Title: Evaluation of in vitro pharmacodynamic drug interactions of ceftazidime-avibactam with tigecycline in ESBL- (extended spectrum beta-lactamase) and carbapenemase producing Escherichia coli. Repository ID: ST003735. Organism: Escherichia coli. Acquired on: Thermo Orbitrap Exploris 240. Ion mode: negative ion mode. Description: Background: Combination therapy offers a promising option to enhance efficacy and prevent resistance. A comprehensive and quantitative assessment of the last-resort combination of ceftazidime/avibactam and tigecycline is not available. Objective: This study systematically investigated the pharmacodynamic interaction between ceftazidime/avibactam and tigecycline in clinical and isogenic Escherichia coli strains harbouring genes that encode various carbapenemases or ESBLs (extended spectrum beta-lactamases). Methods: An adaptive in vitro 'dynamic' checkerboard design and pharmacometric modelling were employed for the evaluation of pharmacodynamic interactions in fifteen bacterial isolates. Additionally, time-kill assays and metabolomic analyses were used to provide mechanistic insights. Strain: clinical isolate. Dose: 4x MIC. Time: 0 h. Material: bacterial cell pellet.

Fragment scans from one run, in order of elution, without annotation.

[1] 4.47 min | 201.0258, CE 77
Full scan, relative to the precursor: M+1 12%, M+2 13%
59.0139 100
106.1149 5
108.9366 5
157.0368 7
201.0263 5

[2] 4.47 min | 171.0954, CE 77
108.0303 60
150.8624 46
154.0687 100
171.0964 76

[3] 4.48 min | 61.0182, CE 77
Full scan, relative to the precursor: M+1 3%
61.0181 100

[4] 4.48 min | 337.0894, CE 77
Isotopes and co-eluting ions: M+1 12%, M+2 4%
74.2561 91
76.9310 85
118.9524 89
191.6543 100
224.3852 94

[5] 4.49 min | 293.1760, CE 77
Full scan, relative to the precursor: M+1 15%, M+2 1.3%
62.9584 3
71.0141 6
105.1422 2
136.9799 2
192.1163 7
220.1471 52
220.1742 3
221.1548 100
236.0750 3
236.1057 73
293.1776 6

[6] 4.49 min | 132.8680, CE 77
43.9689 3
71.1017 3
83.4121 3
88.2948 4
119.3569 3
124.6781 3
132.8680 100

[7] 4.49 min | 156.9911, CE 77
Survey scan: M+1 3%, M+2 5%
59.0140 100
81.1132 12
112.9224 15
142.9849 10

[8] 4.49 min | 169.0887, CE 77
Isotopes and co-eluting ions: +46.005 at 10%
66.6072 50
72.0089 75
152.0627 100
155.4741 49

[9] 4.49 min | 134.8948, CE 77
81.1032 8
99.9271 11
107.9750 8
134.8949 100

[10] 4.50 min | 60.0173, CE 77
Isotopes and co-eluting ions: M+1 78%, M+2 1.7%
60.0173 100

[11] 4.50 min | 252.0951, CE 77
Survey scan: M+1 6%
62.9431 13
72.0091 19
83.0541 14
153.0659 43
170.0921 100
237.8634 14

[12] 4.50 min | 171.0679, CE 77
73.0126 81
127.9389 58
137.8368 57
154.0692 100
171.0697 83

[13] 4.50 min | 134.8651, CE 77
75.8949 3
99.9266 4
134.8656 100

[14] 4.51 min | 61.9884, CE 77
45.9935 6
61.9885 100

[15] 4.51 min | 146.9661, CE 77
45.9935 5
61.9885 100
71.0505 3

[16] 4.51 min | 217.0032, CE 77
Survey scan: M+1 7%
59.0139 100
77.1428 12
113.8937 11
174.9932 28

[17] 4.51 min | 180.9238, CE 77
61.7407 18
83.0250 100
94.8264 20

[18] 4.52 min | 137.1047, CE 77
88.1227 1
90.0116 1
90.0961 1
130.9530 1
137.1047 100

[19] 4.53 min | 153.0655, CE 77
47.5285 89
57.4314 89
79.1704 94
87.1917 100
93.9819 92
102.4910 95
136.3073 99

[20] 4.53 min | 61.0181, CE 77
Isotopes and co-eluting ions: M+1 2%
61.0182 100

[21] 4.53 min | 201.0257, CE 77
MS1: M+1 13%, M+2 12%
56.3075 4
59.0139 100
69.1460 3
81.1807 4
83.9224 4
201.0266 4

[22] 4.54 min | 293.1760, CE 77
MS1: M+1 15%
71.0139 6
192.1165 6
193.1591 4
218.0979 4
220.1468 50
221.1549 100
236.1056 69
249.1871 3
274.8841 4
293.1787 6

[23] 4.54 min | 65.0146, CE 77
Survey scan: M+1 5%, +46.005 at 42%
47.0858 2
65.0147 100

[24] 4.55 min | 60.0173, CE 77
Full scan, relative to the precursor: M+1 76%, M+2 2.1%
60.0173 100

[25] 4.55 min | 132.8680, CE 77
40.3020 2
48.3821 3
50.4583 2
67.1384 2
67.7902 2
132.8682 100

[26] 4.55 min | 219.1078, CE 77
65.8677 8
72.0863 9
107.6045 8
134.4926 8
137.1049 100
148.6839 9
196.9929 9

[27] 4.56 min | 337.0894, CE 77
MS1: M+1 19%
51.5340 91
56.9769 95
60.5487 96
87.2065 83
290.9231 100

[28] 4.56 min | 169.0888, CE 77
72.0096 86
143.9169 63
152.0615 100
169.0888 94

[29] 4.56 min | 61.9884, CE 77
45.9935 6
61.9885 100

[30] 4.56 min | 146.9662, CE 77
45.9935 4
61.9885 100
71.0506 3
